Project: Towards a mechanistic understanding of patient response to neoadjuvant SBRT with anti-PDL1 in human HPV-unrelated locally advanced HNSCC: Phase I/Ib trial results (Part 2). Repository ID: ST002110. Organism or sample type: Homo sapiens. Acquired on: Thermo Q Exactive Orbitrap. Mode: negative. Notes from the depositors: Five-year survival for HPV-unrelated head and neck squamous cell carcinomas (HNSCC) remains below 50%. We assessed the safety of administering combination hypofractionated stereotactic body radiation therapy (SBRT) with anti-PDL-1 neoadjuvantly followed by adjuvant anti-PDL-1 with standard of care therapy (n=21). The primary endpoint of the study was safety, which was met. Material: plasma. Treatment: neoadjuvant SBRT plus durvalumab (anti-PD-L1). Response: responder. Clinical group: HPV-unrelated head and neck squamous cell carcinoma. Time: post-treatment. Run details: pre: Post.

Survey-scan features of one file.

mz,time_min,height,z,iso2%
262.976,0.75,1.1e6,1,2
330.964,0.75,5.9e5,1,-
480.954,0.75,2.2e5,1,-
248.960,0.77,4.9e5,-,-
180.972,0.77,4.2e5,-,-
316.984,0.78,2.4e5,1,-
285.096,0.78,3.4e5,1,-
203.092,0.79,6.9e6,1,1
83.049,0.79,5.2e5,1,-
271.080,0.79,4.8e5,1,-
99.005,0.80,9.5e5,1,-
166.993,0.80,4.3e5,1,-
181.009,0.80,2.8e5,-,-
302.969,0.80,2.6e5,-,-
300.953,0.80,2.4e5,1,-
84.989,0.80,7.9e5,-,-
152.977,0.80,4.7e5,-,-
218.949,0.82,8.3e5,1,-
232.965,0.82,3.5e5,-,-
258.942,0.82,3.4e5,1,-
286.937,0.82,2.9e5,-,-
190.954,0.83,6.5e5,1,-
162.959,0.84,5.1e5,-,-
228.931,0.84,3.4e5,-,-
234.982,0.84,2.2e5,-,-
100.998,0.86,2.8e5,-,-
180.066,0.87,3.4e5,1,-
134.893,0.88,3.0e5,-,-
130.086,0.89,2.2e6,1,-
696.745,0.91,7.2e5,1,2
634.744,0.91,5.6e5,1,-
232.028,0.91,5.5e5,-,-
670.721,0.91,2.4e5,1,30
702.732,0.91,2.2e5,1,-
126.904,1.02,6.6e7,-,-
398.849,1.02,1.7e6,1,-
380.714,1.02,1.6e6,-,-
312.948,1.02,8.5e5,1,-
440.860,1.03,5.7e6,1,1
568.772,1.03,5.0e6,1,1
526.762,1.03,1.5e6,1,-
458.871,1.03,6.2e5,1,-
276.799,1.03,4.0e5,-,-
586.783,1.03,3.8e5,1,-
612.762,1.03,3.2e5,1,-
680.750,1.04,1.1e6,1,2
486.865,1.04,2.5e5,1,-
172.993,1.09,2.6e5,1,-
94.979,1.09,2.4e5,-,-
158.977,1.09,2.3e5,1,-
91.029,1.14,2.2e5,-,-
129.054,1.23,4.6e5,1,-
203.092,1.29,2.7e6,1,1
164.071,1.34,5.1e5,1,-
134.893,1.40,5.1e5,-,-
146.960,1.61,4.6e5,1,-
92.024,1.62,2.7e5,-,-
74.023,1.62,2.3e5,-,-
98.023,1.66,3.9e5,-,-
113.034,1.66,3.8e5,-,-
75.007,1.66,2.5e5,-,-
115.050,1.67,4.7e5,-,-
85.003,1.67,2.4e5,-,-
174.955,1.71,1.4e6,1,1
188.971,1.71,9.1e5,-,-
83.024,1.72,2.3e6,1,-
121.028,1.72,1.4e6,1,-
103.013,1.72,1.1e6,-,-
68.013,1.72,4.5e5,-,-
331.140,1.73,1.1e7,-,-
203.082,1.73,4.1e6,1,-
170.118,1.73,1.5e6,1,-
165.065,1.73,1.2e6,-,-
83.048,1.73,5.3e5,-,-
416.089,1.73,4.7e5,-,-
217.107,1.73,2.3e5,-,-
348.102,1.73,2.2e7,1,4
207.059,1.73,2.2e7,1,4
304.112,1.73,6.1e6,1,4
697.211,1.73,1.7e6,-,-
261.134,1.73,1.1e6,1,-
231.123,1.74,2.9e8,1,1
359.171,1.74,2.9e7,1,2
369.155,1.74,7.1e6,1,3
179.081,1.74,4.2e6,2,-
463.254,1.74,4.1e6,1,4
580.233,1.74,2.0e6,1,-
224.061,1.74,1.8e6,2,-
212.002,1.74,1.1e6,-,-
380.128,1.74,9.5e5,-,-
238.077,1.74,8.0e5,-,-
267.100,1.74,7.6e5,1,34
215.128,1.74,6.4e5,-,-
179.056,1.74,5.5e5,-,-
708.280,1.74,5.2e5,-,-
81.033,1.74,5.2e5,-,-
385.150,1.74,5.0e5,1,-
381.152,1.74,4.9e5,-,-
256.155,1.74,4.3e5,-,-
225.069,1.74,3.6e5,-,-
188.951,1.74,3.3e5,-,-
602.215,1.74,2.8e5,1,-
229.107,1.74,2.5e5,-,-
189.112,1.74,2.3e5,-,-
145.049,1.74,2.3e5,-,-
495.223,1.74,2.2e5,-,-
190.948,1.74,2.2e5,-,-
187.006,1.74,2.5e7,1,4
83.049,1.74,2.3e6,1,-
299.111,1.74,1.5e6,1,-
312.823,1.74,9.6e5,-,-
485.236,1.74,9.0e5,1,-
254.622,1.74,7.7e5,2,-
309.101,1.74,6.1e5,1,-
223.097,1.74,5.3e5,1,-
173.117,1.74,4.9e5,-,-
127.039,1.74,4.8e5,-,-
109.039,1.74,4.7e5,1,-
71.048,1.74,4.3e5,-,-
214.144,1.74,3.7e5,-,-
263.628,1.74,3.5e5,-,-
289.165,1.74,3.0e5,-,-
107.048,1.74,2.8e5,-,-
124.050,1.74,2.7e5,-,-
151.039,1.74,2.6e5,-,-
168.988,1.75,1.6e6,-,-
289.075,1.75,9.2e5,1,9
203.128,1.75,8.1e5,1,-
212.979,1.75,6.6e5,-,-
270.171,1.75,3.4e5,-,-
91.029,1.75,3.2e5,1,-
185.074,1.75,3.0e5,-,-
213.113,1.75,2.8e5,-,-
279.614,1.75,2.6e5,-,-
157.122,1.75,2.2e5,1,-
226.017,1.75,1.3e6,-,-
171.102,1.75,1.1e6,1,-
255.630,1.75,8.9e5,2,-
157.086,1.75,8.4e5,1,-
159.102,1.75,3.7e5,1,-
229.144,1.75,3.6e5,-,-
120.055,1.75,2.5e5,-,-
192.082,1.75,2.4e5,-,-
353.160,1.76,8.9e7,1,3
707.328,1.76,5.4e6,1,10
177.127,1.76,1.8e6,1,-
215.001,1.76,1.6e6,1,5
585.291,1.76,7.5e5,1,-
199.006,1.76,7.1e5,-,-
389.137,1.76,5.5e5,1,29
421.148,1.76,4.6e5,1,-
607.273,1.76,4.2e5,1,-
729.310,1.76,3.1e5,1,-
115.075,1.77,7.3e5,1,-
217.017,1.77,5.4e5,-,-
593.245,1.77,2.7e5,1,-
273.080,1.77,1.4e7,1,4
471.208,1.77,7.0e5,1,-
86.023,1.77,3.3e5,-,-
116.927,1.78,1.3e6,-,-
243.123,1.78,5.1e5,1,-
369.174,1.78,3.3e5,-,-
221.081,1.78,2.8e5,-,-
413.200,1.78,2.5e5,1,-
246.950,1.78,1.3e7,1,4
361.082,1.78,3.1e5,1,-
207.105,1.78,2.5e5,-,-
202.987,1.79,1.7e6,1,-
112.984,1.79,7.6e5,-,-
158.977,1.79,2.3e5,1,62
174.955,1.80,3.0e6,1,1
188.971,1.80,2.3e6,1,1
217.002,1.80,1.0e6,1,-
299.044,1.80,5.4e5,-,-
146.960,1.80,3.7e5,-,-
164.926,1.80,3.0e5,-,-
214.144,1.80,2.9e5,-,-
239.077,1.80,5.2e6,-,-
285.083,1.80,3.2e6,1,2
205.086,1.80,9.5e5,1,-
185.117,1.80,6.4e5,1,-
223.097,1.80,5.2e5,1,7
161.096,1.80,3.3e5,-,-
207.102,1.81,1.9e7,1,1
163.112,1.81,3.8e6,1,-
367.158,1.81,1.9e6,1,-
397.205,1.81,4.6e5,1,-
359.171,1.82,2.7e7,1,3
179.081,1.82,2.6e6,2,-
381.153,1.82,6.8e5,1,-
369.174,1.82,4.7e5,1,6
240.077,1.82,4.2e5,-,-
241.086,1.83,2.1e7,1,1
299.099,1.83,1.6e6,1,6
245.139,1.83,9.2e5,1,-
275.054,1.83,7.6e5,1,38
167.085,1.83,4.4e5,-,-
481.172,1.83,3.6e5,1,-
134.893,1.83,3.3e5,-,-
309.074,1.83,3.1e5,-,-
